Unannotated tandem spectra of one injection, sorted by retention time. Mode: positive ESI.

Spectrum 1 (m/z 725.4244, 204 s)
Mass;Rel. Int.
103.059;6
161.101;8
167.109;8
171.080;8
216.152;9
233.154;23
267.184;8
279.175;9
285.154;10
285.192;10
287.168;12
296.133;7
299.212;7
309.181;8
325.167;7
327.194;39
328.210;7
345.205;49
346.206;16
363.216;100
364.219;18
439.152;6

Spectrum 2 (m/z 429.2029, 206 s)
Mass;Rel. Int.
159.082;4
174.101;4
190.122;5
191.104;3
195.104;3
211.105;5
236.130;4
248.110;6
249.106;5
264.134;6
291.152;19
292.151;6
294.151;6
321.156;4
339.170;15
340.171;9
351.168;11
352.176;10
381.184;100
382.185;30
427.263;4
429.201;20

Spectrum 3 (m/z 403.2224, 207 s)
Mass;Rel. Int.
124.115;11
162.060;6
181.094;7
182.159;9
212.069;6
238.085;8
238.137;5
252.100;5
313.158;18
326.154;5
339.168;5
343.171;5
344.203;10
352.177;7
355.201;100
356.208;34
372.172;5
372.207;16
373.200;6
373.677;7
384.163;5
401.195;11

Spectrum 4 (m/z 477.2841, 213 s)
Mass;Rel. Int.
99.084;33
107.085;32
131.087;25
201.095;39
225.124;31
227.141;61
229.135;22
253.122;100
254.131;24
255.138;32
256.141;24
279.140;21
283.166;39
297.185;26
311.122;27
313.143;90
314.150;23
315.163;22
331.222;26
343.188;36
353.249;32
423.257;34

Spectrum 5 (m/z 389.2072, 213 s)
Mass;Rel. Int.
113.964;10
121.098;11
142.119;10
147.064;11
178.900;9
186.068;10
189.078;18
191.071;16
192.066;9
201.098;12
202.092;19
203.077;9
205.138;39
253.118;16
285.125;12
291.160;11
317.076;12
325.135;14
327.174;100
328.167;19
369.227;11
387.224;12

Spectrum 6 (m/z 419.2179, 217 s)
Mass;Rel. Int.
121.069;6
124.113;33
163.112;8
163.153;5
178.118;5
189.080;6
204.072;4
205.087;5
207.104;7
223.113;4
239.150;4
258.094;5
258.116;5
280.087;5
285.067;4
299.104;5
311.120;5
311.200;4
341.177;6
371.194;100
371.258;5
372.202;13

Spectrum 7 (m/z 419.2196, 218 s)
Mass;Rel. Int.
99.038;15
105.068;19
124.111;29
135.085;16
150.097;12
169.094;16
199.067;13
221.117;18
235.102;18
241.163;13
256.151;13
283.184;15
291.099;15
295.163;12
304.202;12
308.252;12
311.128;12
322.127;12
341.131;14
342.174;15
371.195;100
372.201;30

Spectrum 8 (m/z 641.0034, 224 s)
Mass;Rel. Int.
131.040;18
239.087;16
240.047;19
299.169;22
307.134;19
316.127;27
317.077;18
325.147;16
331.157;25
352.148;17
371.216;18
374.160;27
384.668;19
387.163;17
400.820;17
440.081;18
468.269;17
547.213;24
576.107;17
602.025;100
638.239;16
639.307;20

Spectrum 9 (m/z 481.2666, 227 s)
Mass;Rel. Int.
97.107;5
146.952;4
155.067;5
159.080;6
162.055;10
188.121;4
204.114;5
223.113;4
231.107;4
283.169;6
299.173;6
301.199;5
309.030;5
313.216;4
323.145;5
347.104;4
375.058;5
395.225;6
439.383;5
445.245;4
464.251;5
481.269;100

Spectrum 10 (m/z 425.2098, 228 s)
Mass;Rel. Int.
131.053;22
135.083;19
138.096;17
172.077;49
180.100;100
182.118;26
183.117;18
188.155;19
199.948;21
220.070;18
230.090;20
252.125;73
252.157;23
253.157;18
301.215;20
313.216;18
317.190;18
322.180;18
323.169;20
351.196;63
353.218;51
423.232;23

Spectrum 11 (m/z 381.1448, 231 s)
Mass;Rel. Int.
134.064;48
135.069;31
136.075;100
188.072;27
208.072;30
218.095;33
221.086;24
234.093;32
236.112;35
246.089;28
247.066;20
247.096;53
248.109;69
253.097;21
254.125;23
263.110;32
271.102;21
292.099;53
293.105;60
305.133;31
306.133;96
307.142;24

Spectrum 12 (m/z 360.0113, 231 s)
Mass;Rel. Int.
116.048;21
131.089;15
133.100;21
154.071;18
169.092;16
175.073;21
175.118;36
177.103;16
195.078;19
200.112;21
205.165;15
233.159;28
235.056;22
238.098;15
246.137;19
258.263;24
274.103;28
279.178;24
289.187;21
299.110;20
299.138;48
328.183;100

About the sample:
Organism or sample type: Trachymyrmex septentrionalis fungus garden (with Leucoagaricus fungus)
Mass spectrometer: maXis
Extract: dichloromethane-methanol 2:1
Method: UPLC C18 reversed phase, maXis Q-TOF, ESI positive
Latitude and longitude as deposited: 34.68 N, 78.60 W
Setting: North Carolina (colony collection site)
Health: healthy
Material: fungus garden
Study: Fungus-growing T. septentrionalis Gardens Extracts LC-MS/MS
